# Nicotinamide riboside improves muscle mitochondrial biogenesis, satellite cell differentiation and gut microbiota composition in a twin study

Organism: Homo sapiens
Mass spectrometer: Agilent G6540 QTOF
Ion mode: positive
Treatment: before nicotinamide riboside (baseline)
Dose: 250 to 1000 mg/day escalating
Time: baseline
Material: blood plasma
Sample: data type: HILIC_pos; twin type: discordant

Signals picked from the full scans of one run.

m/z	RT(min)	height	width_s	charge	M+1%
221.081	0.50	4.3e3	2	-	-
380.117	0.50	3.4e3	2	-	-
752.373	0.50	2.4e3	5	1	51
514.286	0.51	9.3e4	2	1	25
655.316	0.51	2.0e4	2	1	36
762.412	0.51	7.2e3	2	-	-
136.112	0.51	7.0e3	13	1	11
436.254	0.51	5.5e3	2	-	-
470.261	0.51	5.0e3	2	-	-
593.332	0.51	4.5e3	2	-	-
322.185	0.51	4.0e3	2	-	-
564.303	0.51	3.5e3	3	-	-
536.270	0.51	2.6e3	2	-	-
419.229	0.51	2.6e3	4	-	-
591.317	0.51	2.5e3	2	-	-
266.160	0.52	3.8e4	2	1	12
249.134	0.52	3.1e4	2	1	14
316.118	0.52	2.9e4	2	1	19
251.185	0.52	4.3e3	2	-	-
397.310	0.52	2.4e3	2	-	-
354.101	0.53	8.7e3	2	-	-
183.149	0.53	3.9e3	2	-	-
336.318	0.53	3.1e3	3	-	-
284.330	0.53	3.1e3	2	-	-
285.124	0.53	3.0e3	2	-	-
301.119	0.53	2.9e3	3	-	-
452.212	0.53	2.8e3	2	-	-
318.134	0.54	2.3e4	2	1	23
211.144	0.54	9.4e3	3	1	24
277.097	0.54	7.3e3	2	-	-
513.355	0.54	5.3e3	2	-	-
396.223	0.54	3.6e3	2	-	-
195.088	0.55	2.5e4	2	-	-
307.201	0.55	7.9e3	2	-	-
289.119	0.55	4.6e3	2	-	-
193.143	0.55	3.6e3	2	-	-
331.190	0.55	3.4e3	3	-	-
345.170	0.55	2.8e3	3	-	-
198.053	0.56	3.7e4	2	1	6
181.026	0.56	2.4e4	2	-	-
197.128	0.56	1.0e4	2	-	-
305.186	0.56	8.3e3	2	1	17
225.063	0.56	7.2e3	2	-	-
370.208	0.56	7.1e3	2	-	-
169.134	0.56	6.1e3	2	-	-
363.218	0.56	5.5e3	2	-	-
180.102	0.56	3.2e3	2	-	-
202.087	0.57	1.0e4	2	-	-
593.333	0.57	7.9e3	2	1	35
595.348	0.58	1.8e4	2	1	36
271.206	0.58	1.2e4	2	-	-
597.363	0.58	7.3e3	2	-	-
294.110	0.58	3.3e3	2	-	-
114.091	0.59	2.3e6	2	1	6
227.176	0.59	2.4e5	2	-	-
96.080	0.59	5.2e3	2	-	-
79.054	0.59	4.8e3	2	-	-
69.070	0.59	4.4e3	2	-	-
210.222	0.59	4.4e3	2	-	-
583.254	0.60	2.5e4	2	-	-
155.118	0.60	9.3e3	3	-	-
776.538	0.60	4.4e3	4	1	61
290.103	0.60	4.3e3	2	-	-
220.147	0.60	4.3e3	2	-	-
333.145	0.61	1.1e4	4	-	-
401.229	0.61	6.2e3	2	-	-
349.140	0.61	3.5e3	3	-	-
201.160	0.61	2.6e3	2	-	-
355.369	0.62	1.3e4	2	1	29
284.171	0.62	1.1e4	2	-	-
267.144	0.62	9.4e3	2	-	-
402.358	0.62	3.8e3	2	-	-
132.102	0.62	3.4e3	5	-	-
177.103	0.63	8.3e5	2	1	11
460.276	0.63	1.6e4	2	1	24
134.060	0.63	1.3e4	2	-	-
144.982	0.63	8.2e3	4	-	-
146.980	0.63	4.6e3	4	-	-
103.955	0.63	2.9e3	4	-	-
585.270	0.64	2.7e4	3	1	33
665.246	0.64	2.2e4	4	1	35
144.102	0.64	1.4e4	2	-	-
166.159	0.64	1.1e4	2	-	-
141.102	0.64	7.5e3	2	-	-
144.175	0.64	6.7e3	2	-	-
181.072	0.65	8.6e3	4	-	-
876.685	0.65	8.3e3	2	1	55
874.669	0.65	7.0e3	2	1	57
228.233	0.65	6.5e3	3	-	-
872.653	0.65	5.7e3	2	-	-
878.700	0.65	5.6e3	2	-	-
169.097	0.65	4.7e3	2	-	-
100.076	0.65	4.7e3	2	-	-
818.608	0.66	1.6e5	2	1	50
791.579	0.66	4.3e4	2	-	-
816.592	0.66	2.7e4	2	1	52
854.570	0.66	2.6e4	2	1	57
856.585	0.66	2.2e4	2	1	44
848.653	0.66	2.1e4	2	1	52
850.669	0.66	1.9e4	2	1	49
858.601	0.66	1.4e4	2	1	49
846.637	0.66	1.3e4	3	-	-
860.616	0.66	8.9e3	2	1	54
862.631	0.66	8.0e3	2	1	55
844.622	0.66	6.5e3	2	1	48
794.608	0.67	7.1e5	2	1	50
834.603	0.67	6.4e5	2	1	53
766.577	0.67	4.2e5	2	1	48
768.591	0.67	3.9e5	2	1	43
796.619	0.67	2.9e5	2	1	39
792.592	0.67	2.7e5	2	1	47
832.587	0.67	2.2e5	2	1	47
830.570	0.67	7.4e4	2	1	50
130.159	0.67	3.6e4	2	1	8
765.563	0.67	1.2e4	2	-	-
1535.160	0.67	2.5e3	2	-	-
806.572	0.68	1.9e6	2	1	49
810.602	0.68	1.7e6	2	1	47
808.586	0.68	1.3e6	2	1	42
1590.151	0.68	1.2e5	2	1	70
1588.139	0.68	8.5e4	2	-	-
742.575	0.68	6.7e4	2	1	44
804.555	0.68	3.8e4	2	1	50
1576.169	0.68	2.7e4	2	1	78
1550.154	0.68	2.1e4	2	1	82
1582.188	0.68	5.7e3	2	1	71
782.571	0.69	3.1e6	2	1	47
784.585	0.69	1.8e6	2	1	43
786.601	0.69	1.7e6	3	1	45
1566.148	0.69	1.5e5	2	1	77
1565.139	0.69	9.3e4	2	-	-
426.357	0.69	1.7e4	2	1	31
1526.142	0.69	1.1e4	3	1	90
428.372	0.69	5.1e3	2	-	-
1524.138	0.69	4.7e3	2	1	103
740.558	0.69	2.7e3	2	-	-
758.570	0.70	6.3e6	2	1	46
1516.133	0.70	3.2e5	2	1	92
756.554	0.70	2.5e5	2	1	43
1540.133	0.70	1.6e5	2	1	90
184.074	0.70	2.9e4	3	1	7
1514.114	0.70	2.9e4	2	1	84
1490.113	0.70	2.4e4	2	1	78
1539.118	0.70	2.1e4	2	-	-
400.341	0.70	2.0e4	2	1	23
1504.137	0.70	9.1e3	2	1	73
125.000	0.70	5.3e3	4	-	-
1558.156	0.70	3.4e3	4	-	-
1500.130	0.70	3.2e3	3	1	91
719.574	0.70	3.2e3	4	-	-
272.258	0.70	3.0e3	2	-	-
716.557	0.70	2.7e3	4	1	48
732.554	0.71	2.2e5	2	1	40
730.538	0.71	8.6e4	2	1	42
706.537	0.71	4.6e4	2	1	40
185.128	0.71	4.0e4	2	1	11
195.123	0.71	3.0e4	3	1	11
704.522	0.71	1.8e4	2	1	40
720.554	0.71	9.8e3	2	1	40
1488.100	0.71	8.7e3	2	1	86
398.326	0.71	7.4e3	2	1	22
1464.095	0.71	5.4e3	2	-	-
212.149	0.71	4.1e3	4	-	-
370.295	0.72	5.1e4	2	1	22
750.543	0.72	3.1e4	2	1	48
748.529	0.72	1.6e4	2	-	-
752.556	0.72	1.4e4	4	1	45
372.310	0.72	1.4e4	2	1	29
1342.829	0.72	1.1e4	2	1	81
151.096	0.72	9.7e3	3	1	7
678.507	0.72	9.5e3	2	1	48
122.096	0.72	8.8e3	3	1	9
358.295	0.72	7.9e3	2	1	22
1508.105	0.72	5.7e3	2	1	85
316.212	0.72	5.0e3	2	-	-
168.124	0.72	4.8e3	2	-	-
394.295	0.72	4.1e3	2	-	-
392.279	0.72	3.5e3	2	-	-
1511.117	0.72	3.5e3	2	1	145
650.475	0.72	3.3e3	2	1	45
826.593	0.72	2.9e3	3	1	41
1482.090	0.72	2.5e3	2	1	81
585.271	0.73	4.5e4	2	1	42
368.279	0.73	2.2e4	3	1	28
724.527	0.73	1.8e4	2	1	50
184.170	0.73	1.5e4	2	1	14
726.541	0.73	7.2e3	4	1	38
464.387	0.73	7.2e3	2	1	36
177.103	0.73	6.3e3	7	-	-
800.587	0.73	3.4e3	2	1	42
722.513	0.73	3.1e3	2	-	-
1370.859	0.73	3.0e3	2	-	-
1366.830	0.73	2.8e3	2	1	82
128.107	0.73	2.5e3	3	-	-
344.280	0.74	4.5e4	3	1	19
356.280	0.74	1.8e4	2	1	22
764.525	0.74	1.3e4	2	1	46
114.091	0.74	1.1e4	7	-	-
163.087	0.74	4.1e3	2	-	-
414.336	0.74	3.5e3	2	-	-
